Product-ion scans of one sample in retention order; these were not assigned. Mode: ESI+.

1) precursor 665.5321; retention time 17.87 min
121.065 4
149.132 3
163.147 3
174.127 5
191.179 20
203.178 3
204.138 28
205.141 4
217.195 3
219.210 5
276.123 100
277.126 18
294.134 87
295.136 16
406.258 15
407.261 4
409.382 10
518.384 4

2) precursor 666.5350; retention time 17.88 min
95.086 9
109.101 11
149.132 13
163.148 13
191.179 69
192.182 12
203.179 12
204.138 30
205.194 12
217.194 15
219.210 21
276.123 100
277.125 18
294.133 89
295.136 17
406.258 17
409.382 36
410.386 12

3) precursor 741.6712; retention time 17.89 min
191.178 2
235.133 4
263.129 3
281.138 2
291.121 6
309.133 100
310.136 18
311.136 3
409.382 4
410.387 4
421.258 5
422.262 2
439.269 6
463.270 7
481.279 7
551.395 13
552.395 5
663.516 2

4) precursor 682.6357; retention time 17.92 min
95.086 9
109.101 27
123.116 9
135.117 10
137.133 12
149.132 15
163.148 10
189.163 8
191.179 50
203.179 13
205.195 17
217.195 16
219.210 10
257.225 12
271.241 13
273.256 8
409.383 100
410.386 34

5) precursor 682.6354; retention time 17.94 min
95.086 9
109.101 26
123.117 8
135.117 10
137.132 12
149.132 16
163.148 11
189.163 8
191.179 50
203.179 14
205.194 17
217.195 16
219.210 10
257.226 12
271.241 12
273.257 8
409.383 100
410.385 33

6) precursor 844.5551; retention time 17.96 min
97.065 8
237.127 9
267.174 12
277.158 30
278.161 6
279.173 69
280.176 14
295.169 81
296.171 17
313.179 81
314.182 17
337.178 17
355.190 100
356.193 23
409.236 16
557.398 11
635.431 15
636.432 6

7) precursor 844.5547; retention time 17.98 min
97.066 7
237.127 8
267.173 12
277.158 28
278.161 5
279.174 62
280.177 12
295.169 74
296.172 16
313.180 74
314.182 15
337.179 16
355.191 100
356.193 22
409.237 14
557.399 12
635.432 16
636.434 7

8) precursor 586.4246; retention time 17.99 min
93.070 3
109.102 4
191.182 6
195.065 3
219.171 6
237.181 3
247.165 3
265.180 24
266.180 3
283.189 34
284.194 8
291.237 3
395.317 4
474.312 38
475.318 10
530.375 100
531.377 26
532.382 6

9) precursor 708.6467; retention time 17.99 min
95.085 9
109.101 14
135.115 9
137.132 10
149.131 10
163.148 10
177.163 7
191.178 40
192.181 7
203.177 11
205.193 12
217.195 13
219.212 7
257.227 10
271.243 6
409.382 100
410.385 29
706.525 7

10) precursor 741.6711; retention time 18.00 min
161.137 7
191.179 7
205.195 16
217.198 7
308.148 16
309.133 100
310.149 8
311.144 6
331.260 6
409.372 8
410.383 11
421.261 20
425.378 19
439.258 7
439.267 9
439.285 8
551.382 9
648.420 6

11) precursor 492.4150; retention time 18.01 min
121.016 2
137.006 2
153.004 2
155.015 1
171.014 3
205.109 2
223.118 4
239.114 2
457.390 6
458.389 2
474.409 2
475.294 1
475.398 100
476.400 44
476.457 2
477.403 14
490.431 3
492.420 3

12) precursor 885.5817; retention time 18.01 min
279.087 14
307.081 54
308.087 13
325.091 100
326.092 38
381.152 79
382.157 34
399.160 11
437.213 25
438.218 12
441.171 10
511.292 19
512.288 11
623.414 36
624.418 26
735.538 11
736.539 14
885.594 38

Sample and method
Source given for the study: eudicotyledons
Mass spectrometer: Maxis II q-TOF
Preparation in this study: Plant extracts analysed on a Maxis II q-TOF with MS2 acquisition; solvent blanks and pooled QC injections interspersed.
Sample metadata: material: stem
Project: Various plant parts
Repository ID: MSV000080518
